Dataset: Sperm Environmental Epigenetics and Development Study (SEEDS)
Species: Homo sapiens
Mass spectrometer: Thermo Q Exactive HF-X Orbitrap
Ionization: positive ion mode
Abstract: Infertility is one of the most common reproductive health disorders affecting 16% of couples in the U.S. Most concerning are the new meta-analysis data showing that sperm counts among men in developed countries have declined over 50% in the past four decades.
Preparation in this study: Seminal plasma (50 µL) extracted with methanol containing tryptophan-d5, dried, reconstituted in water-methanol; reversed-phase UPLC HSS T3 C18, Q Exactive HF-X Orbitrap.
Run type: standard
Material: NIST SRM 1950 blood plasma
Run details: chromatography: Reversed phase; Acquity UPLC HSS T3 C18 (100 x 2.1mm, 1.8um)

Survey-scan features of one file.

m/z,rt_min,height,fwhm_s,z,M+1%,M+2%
407.7479,18.18,1.1e7,6,-,-,-
478.3292,18.18,9.0e6,9,1,27,-
337.1669,18.21,7.6e6,6,1,16,36
406.7477,18.21,5.6e6,8,2,47,-
84.2835,18.21,4.7e6,6,-,-,-
338.1648,18.21,2.4e6,6,-,-,-
781.0537,18.21,1.5e6,6,-,-,-
335.1665,18.21,9.7e5,8,-,-,-
832.5859,18.21,7.6e5,11,-,-,-
166.9907,18.24,8.0e5,31,-,-,-
830.5679,18.26,9.7e6,6,1,50,-
167.9879,18.26,7.1e6,14,-,-,-
433.2551,18.26,3.7e6,5,2,41,-
432.7558,18.26,2.4e6,5,-,-,-
361.1670,18.26,1.1e6,6,-,-,-
89.9511,18.26,5.2e5,77,-,-,-
209.0092,18.26,4.9e5,25,-,-,-
239.1252,18.29,4.7e5,11,-,-,-
158.9745,18.29,4.5e5,20,-,-,-
161.0111,18.29,4.2e5,12,-,-,-
180.9887,18.29,4.0e5,28,-,-,-
504.3450,18.31,3.9e6,6,-,-,-
87.0820,18.31,7.9e5,37,-,-,-
502.3295,18.31,7.0e5,9,-,-,-
126.9815,18.31,4.5e5,50,-,-,-
429.3727,18.34,8.1e6,5,-,-,-
173.0785,18.34,6.8e6,14,-,-,-
217.1046,18.34,4.1e6,15,-,-,-
239.1617,18.34,3.4e6,14,1,11,-
419.7556,18.34,2.7e6,11,2,55,-
87.1741,18.34,1.6e6,9,-,-,-
812.5431,18.34,1.4e6,14,2,114,-
122.0577,18.34,1.2e6,12,-,-,-
807.0698,18.34,1.1e6,6,-,-,-
185.0785,18.34,1.1e6,12,-,-,-
87.2856,18.34,7.5e5,9,-,-,-
161.9935,18.34,5.9e5,14,-,-,-
197.9826,18.34,5.7e5,30,-,-,-
194.0126,18.34,5.7e5,59,-,-,-
272.9514,18.34,5.5e5,23,-,-,-
